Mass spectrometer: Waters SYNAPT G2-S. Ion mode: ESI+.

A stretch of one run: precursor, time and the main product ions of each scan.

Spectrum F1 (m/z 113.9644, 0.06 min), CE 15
50.031 ... 20
55.934 ... 29
56.087 ... 100
57.989 ... 25
72.078 ... 38
72.937 ... 38
72.981 ... 39
86.974 ... 35
87.113 ... 30
87.947 ... 49
91.069 ... 50
104.902 ... 57
104.950 ... 46
113.965 ... 40

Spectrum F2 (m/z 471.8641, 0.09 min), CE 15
196.017 ... 55
308.821 ... 54
335.857 ... 55
358.797 ... 49
363.766 ... 71
364.187 ... 50
370.753 ... 48
378.390 ... 57
388.412 ... 54
399.814 ... 51
401.784 ... 100
413.073 ... 67
415.406 ... 67
418.900 ... 60
419.032 ... 50
425.756 ... 50
427.253 ... 50
466.862 ... 67

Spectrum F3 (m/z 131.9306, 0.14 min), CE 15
72.937 ... 100
73.026 ... 51
74.936 ... 31
90.998 ... 93
97.954 ... 33
99.963 ... 51
105.133 ... 31
113.962 ... 25
114.985 ... 64
115.962 ... 28
116.966 ... 38
119.033 ... 47

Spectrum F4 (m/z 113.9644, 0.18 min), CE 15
52.033 ... 19
52.915 ... 100
62.971 ... 13
69.894 ... 14
72.893 ... 56
72.938 ... 13
73.897 ... 36
73.941 ... 75
100.024 ... 19
113.961 ... 38

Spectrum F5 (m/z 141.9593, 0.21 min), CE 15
72.936 ... 63
84.083 ... 33
97.968 ... 100
98.963 ... 30
100.956 ... 90
102.014 ... 71
114.036 ... 60
122.018 ... 67

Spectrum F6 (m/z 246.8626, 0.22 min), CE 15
100.927 ... 26
117.069 ... 19
132.905 ... 31
144.917 ... 74
145.916 ... 37
152.904 ... 23
153.872 ... 21
163.906 ... 41
165.912 ... 49
180.921 ... 100
181.902 ... 19
181.920 ... 21
182.936 ... 91
184.939 ... 20
188.906 ... 97
188.910 ... 43
198.933 ... 64
216.941 ... 23

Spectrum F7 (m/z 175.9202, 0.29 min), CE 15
72.939 ... 29
78.951 ... 29
96.938 ... 48
109.970 ... 78
114.999 ... 36
118.921 ... 79
120.953 ... 65
121.090 ... 68
124.164 ... 36
131.023 ... 32
132.994 ... 38
134.892 ... 40
136.024 ... 61
136.929 ... 54
138.964 ... 65
148.912 ... 100
164.043 ... 59
171.924 ... 66

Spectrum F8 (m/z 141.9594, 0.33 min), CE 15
57.935 ... 78
67.936 ... 13
72.938 ... 27
97.967 ... 42
99.096 ... 19
100.121 ... 14
100.954 ... 23
100.960 ... 100
100.973 ... 32
101.956 ... 13
102.012 ... 20
115.060 ... 18
128.050 ... 19
134.091 ... 95
135.984 ... 15

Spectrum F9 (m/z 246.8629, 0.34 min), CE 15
132.918 ... 21
134.895 ... 23
144.918 ... 100
145.913 ... 22
147.899 ... 38
152.904 ... 35
160.904 ... 20
160.911 ... 54
165.912 ... 44
165.919 ... 20
172.864 ... 24
182.913 ... 21
188.908 ... 63
198.930 ... 48
199.929 ... 31
200.932 ... 21
206.922 ... 25
215.832 ... 27

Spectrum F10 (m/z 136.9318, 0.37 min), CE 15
82.042 ... 13
92.025 ... 12
96.962 ... 39
98.942 ... 9
98.963 ... 100
99.889 ... 15
107.071 ... 9
108.069 ... 27
116.975 ... 23
118.921 ... 29
119.034 ... 68
121.089 ... 71

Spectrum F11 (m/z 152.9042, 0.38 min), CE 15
70.943 ... 3
72.938 ... 59
72.966 ... 3
73.938 ... 3
92.058 ... 3
96.940 ... 8
97.933 ... 8
98.042 ... 4
110.096 ... 3
113.964 ... 100
125.078 ... 4
134.098 ... 3
134.894 ... 4
135.027 ... 8
135.034 ... 21
136.033 ... 4
143.018 ... 6
146.988 ... 4

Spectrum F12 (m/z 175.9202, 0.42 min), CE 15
96.940 ... 30
102.926 ... 12
105.074 ... 30
116.061 ... 13
116.978 ... 23
118.922 ... 100
119.002 ... 15
120.080 ... 10
121.077 ... 12
135.094 ... 21
136.019 ... 26
136.928 ... 18
136.934 ... 28
137.942 ... 9
152.907 ... 15
162.832 ... 20
164.043 ... 12
175.921 ... 20
